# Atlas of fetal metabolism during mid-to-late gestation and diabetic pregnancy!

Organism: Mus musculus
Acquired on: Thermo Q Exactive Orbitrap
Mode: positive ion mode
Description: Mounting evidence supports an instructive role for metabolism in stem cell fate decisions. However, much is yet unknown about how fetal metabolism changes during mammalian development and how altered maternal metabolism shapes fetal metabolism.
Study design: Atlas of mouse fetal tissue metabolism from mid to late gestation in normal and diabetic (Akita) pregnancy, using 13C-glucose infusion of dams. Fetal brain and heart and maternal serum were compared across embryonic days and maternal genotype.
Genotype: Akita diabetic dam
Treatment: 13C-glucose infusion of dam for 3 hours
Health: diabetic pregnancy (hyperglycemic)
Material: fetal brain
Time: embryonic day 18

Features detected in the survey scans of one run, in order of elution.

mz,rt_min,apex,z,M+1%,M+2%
192.0863,5.39,2.3e4,-,-,-
656.1475,5.39,2.1e4,-,-,-
201.1284,5.39,2.0e4,-,-,-
306.1650,5.39,2.0e4,-,-,-
222.0968,5.44,1.8e5,1,12,-
84.0812,5.44,1.7e5,-,-,-
204.0863,5.44,1.5e5,-,-,-
212.1775,5.44,1.3e5,-,-,-
327.0073,5.44,5.4e4,-,-,-
166.1072,5.44,5.0e4,-,-,-
312.1645,5.44,4.7e4,-,-,-
197.0531,5.44,4.6e4,-,-,-
396.1074,5.44,4.4e4,-,-,-
245.0894,5.44,4.2e4,-,-,-
274.1391,5.44,4.1e4,-,-,-
186.0759,5.44,3.3e4,-,-,-
334.1602,5.44,3.1e4,-,-,-
244.1954,5.44,2.8e4,-,-,-
334.1752,5.49,1.5e5,1,23,-
398.1661,5.49,1.5e5,1,20,-
292.1496,5.49,1.2e5,-,-,-
158.0446,5.49,9.3e4,-,-,-
339.1753,5.49,5.9e4,-,-,-
408.1075,5.49,3.1e4,-,-,-
123.0553,5.49,2.7e4,-,-,-
422.1038,5.49,2.7e4,-,-,-
238.1280,5.49,2.0e4,-,-,-
216.0298,5.49,1.9e4,-,-,-
118.0820,5.54,2.7e5,-,-,-
356.2170,5.54,1.0e5,1,21,-
212.0864,5.54,9.6e4,-,-,-
238.0740,5.54,5.8e4,-,-,-
130.0975,5.54,5.2e4,-,-,-
245.0764,5.54,4.3e4,-,-,-
353.1908,5.54,4.3e4,-,-,-
282.0826,5.54,3.1e4,-,-,-
196.0965,5.54,2.8e4,-,-,-
212.0781,5.54,2.8e4,-,-,-
104.0992,5.54,2.8e4,-,-,-
500.2955,5.54,2.6e4,-,-,-
442.2533,5.54,2.1e4,-,-,-
196.0634,5.54,1.9e4,-,-,-
351.1753,5.59,2.1e5,1,12,-
300.1910,5.59,1.7e5,1,14,-
244.1104,5.59,1.4e5,1,13,-
481.1918,5.59,5.4e4,-,-,-
130.0637,5.59,4.1e4,-,-,-
434.1039,5.59,3.9e4,-,-,-
131.0722,5.59,3.9e4,-,-,-
352.1123,5.59,3.7e4,-,-,-
282.0480,5.59,3.2e4,-,-,-
104.0825,5.59,3.2e4,-,-,-
233.1492,5.59,3.1e4,-,-,-
130.1590,5.59,2.8e4,-,-,-
230.1133,5.59,2.7e4,-,-,-
150.1123,5.59,1.9e4,-,-,-
223.0741,5.59,1.7e4,-,-,-
259.1646,5.64,2.6e5,-,-,-
281.1350,5.64,2.5e5,1,12,-
267.0580,5.64,1.8e5,-,-,-
212.1285,5.64,1.5e5,-,-,-
368.2171,5.64,1.4e5,1,19,-
212.1035,5.64,8.6e4,-,-,-
70.0654,5.64,8.3e4,-,-,-
378.1316,5.64,7.3e4,-,-,-
244.0792,5.64,6.0e4,-,-,-
200.1212,5.64,5.8e4,-,-,-
364.1704,5.64,5.4e4,-,-,-
373.1896,5.64,4.5e4,-,-,-
395.1411,5.64,3.8e4,-,-,-
112.0759,5.64,3.8e4,-,-,-
323.1628,5.64,3.7e4,-,-,-
212.1082,5.64,3.4e4,-,-,-
269.1349,5.64,3.4e4,-,-,-
155.0102,5.64,3.2e4,-,-,-
177.0866,5.64,2.9e4,-,-,-
81.0452,5.64,2.6e4,-,-,-
166.0721,5.70,2.6e5,-,-,-
130.0655,5.70,1.4e5,-,-,-
410.2251,5.70,1.4e5,-,-,-
118.0508,5.70,9.9e4,-,-,-
194.1020,5.70,8.7e4,-,-,-
281.1465,5.70,4.8e4,-,-,-
216.1226,5.70,4.7e4,-,-,-
212.0507,5.70,3.7e4,-,-,-
257.0736,5.70,3.6e4,-,-,-
478.1452,5.70,2.9e4,-,-,-
610.2567,5.70,2.7e4,-,-,-
196.0801,5.70,2.7e4,-,-,-
457.1893,5.70,2.3e4,-,-,-
74.0606,5.70,2.1e4,-,-,-
168.0653,5.70,1.9e4,-,-,-
152.0679,5.75,2.5e5,-,-,-
359.1550,5.75,1.4e5,-,-,-
316.1147,5.75,8.5e4,-,-,-
176.1278,5.75,5.9e4,-,-,-
170.1159,5.75,5.0e4,-,-,-
192.1228,5.75,4.1e4,-,-,-
413.1768,5.75,3.6e4,-,-,-
198.1234,5.75,2.1e4,-,-,-
267.1194,5.80,1.4e5,-,-,-
117.0587,5.80,1.3e5,-,-,-
396.2095,5.80,7.4e4,-,-,-
337.1597,5.80,7.0e4,-,-,-
290.1339,5.80,5.2e4,-,-,-
265.1388,5.80,3.8e4,-,-,-
160.0966,5.85,1.8e5,-,-,-
116.0475,5.85,1.5e5,-,-,-
116.0447,5.85,9.4e4,-,-,-
267.1307,5.85,8.3e4,-,-,-
329.1634,5.85,8.0e4,-,-,-
498.2791,5.85,6.7e4,-,-,-
786.1614,5.85,6.0e4,-,-,-
382.1815,5.85,5.3e4,-,-,-
136.0215,5.85,5.3e4,-,-,-
164.0737,5.85,4.0e4,-,-,-
396.1968,5.85,3.9e4,-,-,-
156.1016,5.85,3.7e4,-,-,-
354.2015,5.90,1.7e5,-,-,-
253.1154,5.90,1.2e5,-,-,-
309.1469,5.90,1.1e5,-,-,-
154.0263,5.90,9.1e4,-,-,-
381.1791,5.90,7.2e4,-,-,-
231.0948,5.90,6.9e4,-,-,-
160.0343,5.90,6.8e4,-,-,-
170.0688,5.90,5.6e4,-,-,-
171.0894,5.90,5.2e4,-,-,-
170.1175,5.90,4.4e4,-,-,-
70.0723,5.90,2.6e4,-,-,-
70.0812,5.90,2.2e4,-,-,-
117.0874,5.95,2.4e5,-,-,-
250.0505,5.95,2.0e5,-,-,-
244.1288,5.95,6.4e4,-,-,-
368.1657,5.95,5.9e4,-,-,-
211.1049,5.95,5.7e4,-,-,-
152.0706,5.95,5.6e4,-,-,-
399.1612,5.95,5.5e4,-,-,-
232.1309,5.95,5.4e4,-,-,-
70.0595,5.95,3.2e4,-,-,-
71.0733,5.95,2.7e4,-,-,-
219.1335,6.00,1.4e5,-,-,-
147.0438,6.00,1.3e5,-,-,-
306.0802,6.00,1.1e5,-,-,-
182.1085,6.00,7.5e4,-,-,-
174.1486,6.00,4.0e4,-,-,-
91.2862,6.00,3.4e4,-,-,-
229.1543,6.06,2.3e5,-,-,-
284.0982,6.06,1.8e5,-,-,-
297.1440,6.06,1.6e5,-,-,-
204.0628,6.06,1.5e5,-,-,-
123.0442,6.06,1.1e5,-,-,-
157.0971,6.06,1.0e5,-,-,-
182.0547,6.06,8.6e4,-,-,-
119.0491,6.06,8.5e4,-,-,-
170.0327,6.06,3.4e4,-,-,-
115.0505,6.11,2.2e5,-,-,-
313.1515,6.11,1.6e5,-,-,-
286.1754,6.11,1.4e5,-,-,-
220.0367,6.11,7.1e4,-,-,-
203.1024,6.11,6.1e4,-,-,-
144.0654,6.11,5.8e4,-,-,-
350.1009,6.16,1.7e5,-,-,-
117.0767,6.16,1.7e5,-,-,-
116.0966,6.16,1.1e5,-,-,-
226.0446,6.16,1.1e5,-,-,-
372.0826,6.16,6.9e4,-,-,-
369.2121,6.16,6.3e4,-,-,-
445.1637,6.16,3.3e4,-,-,-
160.1263,6.21,2.5e5,-,-,-
371.1122,6.21,9.6e4,-,-,-
182.1463,6.21,8.7e4,-,-,-
254.1231,6.21,7.2e4,-,-,-
188.0348,6.27,1.5e5,-,-,-
146.1640,6.27,1.2e5,-,-,-
393.1677,6.27,9.0e4,-,-,-
112.0871,6.27,6.7e4,-,-,-
203.1388,6.31,2.6e5,-,-,-
333.1682,6.31,2.4e5,-,-,-
160.1124,6.31,1.6e5,-,-,-
213.0632,6.31,1.5e5,-,-,-
160.1562,6.31,1.4e5,-,-,-
161.1302,6.31,1.4e5,-,-,-
163.0932,6.31,7.1e4,-,-,-
160.1208,6.31,6.6e4,-,-,-
176.1046,6.31,5.6e4,-,-,-
154.0442,6.31,5.0e4,-,-,-
194.1386,6.31,4.3e4,-,-,-
102.0917,6.31,3.3e4,-,-,-
160.0784,6.37,2.6e5,-,-,-
247.1286,6.37,8.7e4,-,-,-
150.0758,6.37,7.9e4,-,-,-
160.1046,6.37,6.4e4,-,-,-
386.1944,6.37,5.6e4,-,-,-
160.1469,6.37,5.0e4,-,-,-
112.0759,6.37,4.8e4,-,-,-
162.0973,6.42,2.2e5,-,-,-
270.1192,6.42,7.3e4,-,-,-
144.1016,6.42,7.3e4,-,-,-
175.1684,6.42,7.3e4,-,-,-
596.2148,6.42,5.7e4,-,-,-
